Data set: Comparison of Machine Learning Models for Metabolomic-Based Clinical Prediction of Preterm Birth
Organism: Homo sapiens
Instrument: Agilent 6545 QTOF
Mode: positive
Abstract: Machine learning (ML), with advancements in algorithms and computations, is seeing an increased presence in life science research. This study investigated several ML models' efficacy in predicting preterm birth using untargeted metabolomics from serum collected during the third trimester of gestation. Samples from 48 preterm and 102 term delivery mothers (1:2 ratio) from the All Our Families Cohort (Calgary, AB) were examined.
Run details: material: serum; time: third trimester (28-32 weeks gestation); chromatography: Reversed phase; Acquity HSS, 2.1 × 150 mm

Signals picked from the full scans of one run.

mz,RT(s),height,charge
70.065,65,6.8e2,-
104.071,66,8.4e2,-
175.048,66,5.4e2,-
133.105,66,7.3e2,-
153.066,66,5.7e2,-
187.057,67,2.5e3,-
154.048,68,1.3e3,-
90.091,68,5.7e2,-
224.936,68,5.7e2,-
202.060,68,5.3e2,-
229.067,69,2.9e3,-
98.984,69,9.7e2,-
135.084,69,2.2e3,-
223.049,69,9.5e2,-
89.070,69,8.3e2,-
131.929,70,8.7e2,-
209.059,70,2.1e3,-
156.036,70,1.2e3,-
182.950,70,7.9e2,-
112.530,70,3.1e3,-
103.023,71,2.9e3,-
104.039,71,1.3e3,-
81.009,71,8.9e2,-
238.013,71,2.3e3,1
114.025,71,1.2e3,-
194.556,71,5.0e2,-
120.014,72,8.0e2,-
191.971,72,6.0e2,-
85.498,72,7.7e2,-
112.990,72,7.5e2,-
286.044,72,6.9e2,-
215.069,72,1.7e3,-
188.000,72,8.4e2,-
146.973,72,7.2e2,-
94.504,73,2.3e3,-
113.030,73,1.1e3,-
158.045,73,1.9e3,-
136.048,73,1.8e3,-
132.987,73,6.6e2,-
75.010,74,1.7e3,-
70.012,74,5.8e2,-
66.004,74,2.7e3,-
192.979,74,2.6e3,-
191.053,74,2.1e3,-
107.950,74,9.1e2,-
193.997,74,6.7e2,-
77.512,74,5.6e2,-
149.046,75,1.3e3,-
94.017,75,7.3e2,-
313.080,75,1.4e3,-
196.042,75,9.9e2,-
214.142,75,5.4e2,-
221.032,75,2.7e3,-
299.029,75,1.6e3,-
143.032,75,1.0e3,-
391.076,75,6.9e2,-
172.040,75,6.6e2,-
111.020,75,6.3e2,-
315.001,75,5.9e2,-
160.133,76,3.7e3,1
199.117,76,3.6e3,-
263.109,76,3.6e3,-
204.063,76,2.6e3,-
284.169,76,2.2e3,-
186.112,76,1.8e3,-
302.120,76,1.6e3,-
184.095,76,1.6e3,-
152.031,76,1.4e3,-
194.619,76,1.0e3,-
318.079,76,8.9e2,-
174.992,76,8.7e2,-
267.058,76,8.4e2,-
203.138,76,7.6e2,-
156.077,76,7.4e2,-
187.108,76,7.3e2,-
323.027,76,7.3e2,-
205.067,76,7.1e2,-
56.049,76,6.9e2,-
299.195,76,6.6e2,-
251.043,76,6.4e2,-
200.126,76,5.9e2,-
303.030,76,5.6e2,-
275.122,76,5.2e2,-
251.174,76,5.2e2,-
102.091,76,3.2e3,-
174.117,76,3.1e3,-
104.053,76,2.5e3,-
215.175,76,2.4e3,-
198.112,76,2.3e3,-
344.132,76,2.3e3,1
218.103,76,2.3e3,-
395.302,76,2.2e3,-
186.148,76,2.2e3,-
236.998,76,1.9e3,-
176.091,76,1.7e3,-
218.174,76,1.6e3,-
153.065,76,1.5e3,-
216.097,76,1.5e3,-
128.070,76,1.3e3,-
167.090,76,1.2e3,-
213.123,76,1.2e3,-
113.034,76,1.2e3,-
191.020,76,1.1e3,-
348.164,76,1.1e3,-
293.242,76,1.1e3,-
388.229,76,1.1e3,-
439.328,76,1.0e3,-
311.195,76,1.0e3,-
254.124,76,9.8e2,-
110.070,76,9.7e2,-
328.221,76,9.1e2,-
200.164,76,9.1e2,-
260.112,76,8.6e2,-
293.170,76,8.5e2,-
247.078,76,8.4e2,-
96.044,76,8.1e2,-
196.096,76,7.8e2,-
266.159,76,7.8e2,-
216.123,76,7.8e2,-
219.097,76,7.8e2,-
226.044,76,7.1e2,-
184.057,76,7.0e2,-
204.123,76,6.9e2,-
149.080,76,6.8e2,-
226.107,76,6.6e2,-
117.054,76,6.6e2,-
250.127,76,6.5e2,-
259.128,76,6.4e2,-
114.091,76,6.3e2,-
357.164,76,6.2e2,-
244.122,76,5.6e2,-
201.123,76,5.3e2,-
242.103,76,5.2e2,-
381.136,76,5.1e2,-
140.143,76,5.1e2,-
267.169,76,5.1e2,-
247.129,76,5.1e2,-
206.102,76,5.0e2,-
326.243,76,5.0e2,-
190.107,76,3.3e3,-
188.128,76,3.1e3,-
318.118,76,2.3e3,1
153.040,76,2.1e3,-
148.096,76,2.0e3,-
303.227,76,1.9e3,1
125.071,76,1.5e3,-
116.106,76,1.4e3,-
152.069,76,1.3e3,-
160.107,76,1.3e3,-
134.117,76,1.1e3,-
172.133,76,1.1e3,-
232.117,76,1.0e3,-
312.110,76,8.7e2,-
204.159,76,8.5e2,-
210.112,76,8.3e2,-
100.075,76,7.7e2,-
287.650,76,7.6e2,-
234.097,76,7.2e2,-
405.025,76,7.1e2,-
326.122,76,7.1e2,-
351.276,76,6.9e2,-
84.044,76,6.7e2,-
248.112,76,6.6e2,-
156.101,76,6.6e2,-
170.117,76,6.3e2,-
397.300,76,6.3e2,-
185.164,76,5.9e2,-
217.098,76,5.9e2,-
234.169,76,5.9e2,-
103.054,76,5.6e2,-
190.143,76,5.4e2,-
315.191,76,5.4e2,-
138.091,77,3.1e3,-
172.096,77,1.8e3,-
110.059,77,1.1e3,-
172.169,77,7.0e2,-
234.132,77,6.6e2,-
236.112,77,6.6e2,-
219.017,77,6.5e2,-
200.102,77,6.0e2,-
246.102,77,5.9e2,-
98.096,77,5.4e2,-
152.107,77,5.2e2,-
124.076,77,3.6e3,-
217.067,77,1.3e3,-
241.154,77,1.2e3,-
198.148,77,9.7e2,-
337.145,77,9.7e2,-
126.053,77,6.5e2,-
219.083,77,5.1e2,-
168.063,77,2.8e3,-
276.143,77,2.8e3,1
124.086,77,2.6e3,-
89.070,77,2.2e3,-
139.075,77,1.3e3,-
214.068,77,1.2e3,-
119.036,77,1.0e3,-
176.549,77,5.6e2,-
230.138,77,5.4e2,-
90.054,77,5.1e2,-
233.099,78,8.6e2,-
170.958,78,6.0e2,-
111.053,78,5.3e2,-
258.132,78,5.0e2,-
150.018,78,1.6e3,-
261.094,78,1.0e3,-
162.017,78,7.4e2,-
326.991,78,5.3e2,-
244.994,78,3.4e3,-
269.185,78,8.5e2,-
357.007,78,7.4e2,-
188.968,78,5.9e2,-
159.063,79,3.0e3,-
175.108,79,1.8e3,-
337.041,80,2.2e3,-
157.141,80,1.2e3,-
154.085,81,8.9e2,-
213.036,81,5.6e2,-
69.069,82,5.0e2,-
176.066,82,8.1e2,-
200.089,82,5.8e2,-
217.104,83,1.5e3,-
140.040,83,1.2e3,-
216.029,83,5.5e2,-
174.019,83,6.2e2,-
114.025,83,6.0e2,-
172.066,84,3.7e3,-
238.013,84,7.6e2,-
112.530,85,1.3e3,-
259.025,85,7.3e2,-
260.966,85,5.0e2,-
144.065,86,5.0e2,-
269.054,86,1.9e3,-
87.019,87,5.6e2,-
107.523,87,5.3e2,-
131.001,88,1.9e3,-
223.049,88,5.6e2,-
94.504,88,1.7e3,-
117.054,88,1.5e3,-
219.017,88,9.2e2,-
146.117,88,5.8e2,-
379.051,88,5.4e2,-
133.535,88,5.1e2,-
66.004,89,2.9e3,-
224.127,89,1.2e3,-
188.000,89,8.8e2,-
311.064,89,6.0e2,-
240.083,89,1.8e3,-
137.019,89,6.6e2,-
85.498,89,6.6e2,-
175.059,89,5.4e2,-
199.058,90,1.9e3,-
162.998,90,6.3e2,-
228.084,90,1.1e3,-
211.068,90,9.5e2,-
249.028,90,9.0e2,-
176.029,90,6.6e2,-
276.143,91,3.3e3,-
154.047,91,3.3e3,-
143.117,91,3.2e3,-
213.122,91,6.0e2,-
240.122,91,5.7e2,-
327.190,91,5.6e2,-
215.089,91,1.3e3,-
196.096,92,1.0e3,-
152.031,92,5.0e2,-
316.135,92,1.6e3,-
229.067,92,1.3e3,-
250.104,93,7.9e2,-
365.140,93,7.2e2,-
191.023,93,5.0e2,-
393.190,93,8.3e2,-
282.190,93,6.4e2,-
280.091,94,9.1e2,-
285.177,94,5.7e2,-
262.096,94,1.9e3,-
217.154,94,6.1e2,-
163.047,94,5.3e2,-
154.084,94,2.3e3,-
155.081,95,2.3e3,-
312.120,95,5.7e2,-
109.075,95,5.5e2,-
354.142,95,5.3e2,-
232.026,95,6.2e2,-
108.042,96,3.7e3,-
128.070,96,1.3e3,-
140.081,96,9.5e2,-
190.107,97,7.3e2,-
98.059,97,1.8e3,-
232.129,97,1.7e3,-
162.062,97,5.2e2,-
138.053,98,1.7e3,-
242.100,99,5.6e2,-
229.154,100,3.7e3,-
289.150,100,2.7e3,1
155.117,100,5.1e2,-
241.067,101,5.6e2,-
251.136,101,8.8e2,-
327.095,101,7.6e2,-
152.070,102,2.6e3,-
118.028,102,5.5e2,-
153.065,102,2.2e3,-
174.052,102,7.2e2,-
150.052,102,2.3e3,-
204.123,103,1.4e3,-
225.123,103,1.5e3,-
247.105,103,1.3e3,-
88.076,103,8.7e2,-
246.206,103,7.2e2,-
96.044,103,6.7e2,-
144.065,104,5.9e2,-
191.972,104,5.7e2,-
165.063,104,5.6e2,-
146.118,104,1.2e3,-
102.001,104,6.4e2,-
90.948,105,2.2e3,-
200.128,105,6.4e2,-
155.029,105,5.3e2,-
175.060,105,3.1e3,-
323.064,105,7.3e2,-
162.036,105,1.6e3,-
237.034,105,1.5e3,-
253.067,105,6.7e2,-
284.110,105,6.6e2,-
213.073,106,4.0e3,-
197.078,106,5.8e2,-
198.148,107,1.8e3,-
132.044,107,7.1e2,-
166.048,107,5.2e2,-
133.051,107,1.0e3,-
275.046,107,5.0e2,-
75.010,108,2.1e3,-
169.057,108,7.6e2,-
179.079,108,6.7e2,-
143.001,108,8.6e2,-
115.075,108,1.3e3,-
109.023,108,7.2e2,-
97.065,108,5.7e2,-
303.035,108,5.5e2,-
217.038,108,5.2e2,-
193.997,109,9.3e2,-
293.090,109,8.1e2,-
85.498,109,5.0e2,-
72.937,109,7.5e2,-
141.049,110,8.0e2,-
201.073,111,2.1e3,-
95.025,112,3.2e3,-
189.052,112,1.0e3,-
89.060,112,6.3e2,-
168.123,112,1.2e3,-
77.513,113,6.2e2,-
103.086,113,1.2e3,-
125.068,113,1.1e3,-
118.942,113,1.1e3,-
217.098,114,9.5e2,-
157.047,114,1.6e3,-
187.057,114,1.2e3,-
133.034,114,7.2e2,-
116.016,115,1.0e3,-
259.078,115,9.7e2,-
293.147,115,1.9e3,-
219.017,115,5.9e2,-
275.109,116,1.2e3,-
210.074,116,1.5e3,-
149.037,116,5.5e2,-
223.105,116,2.1e3,-
196.094,116,2.0e3,-
171.020,117,1.9e3,-
114.025,117,6.0e2,-
314.120,117,5.4e2,-
291.167,117,5.1e2,-
269.185,118,1.0e3,-
147.002,118,1.5e3,-
277.059,118,1.6e3,-
168.035,118,7.4e2,-
141.072,119,1.2e3,-
181.058,119,8.6e2,-
93.009,119,8.1e2,-
231.084,119,3.3e3,-
166.039,119,1.6e3,-
217.038,119,1.2e3,-
90.091,119,1.1e3,-
231.017,119,8.7e2,-
159.076,119,5.3e2,-
139.535,119,5.0e2,-
100.075,119,1.4e3,-
113.523,120,3.4e3,-
359.067,120,1.0e3,-
203.023,120,6.5e2,-
102.015,120,1.0e3,-
204.123,120,3.2e3,-
138.053,120,6.3e2,-
225.073,120,5.3e2,-
145.032,120,5.3e2,-
240.083,121,5.0e2,-
162.057,121,8.2e2,-
184.094,121,5.9e2,-
182.079,121,9.5e2,-
273.094,121,9.4e2,-
246.206,121,6.5e2,-
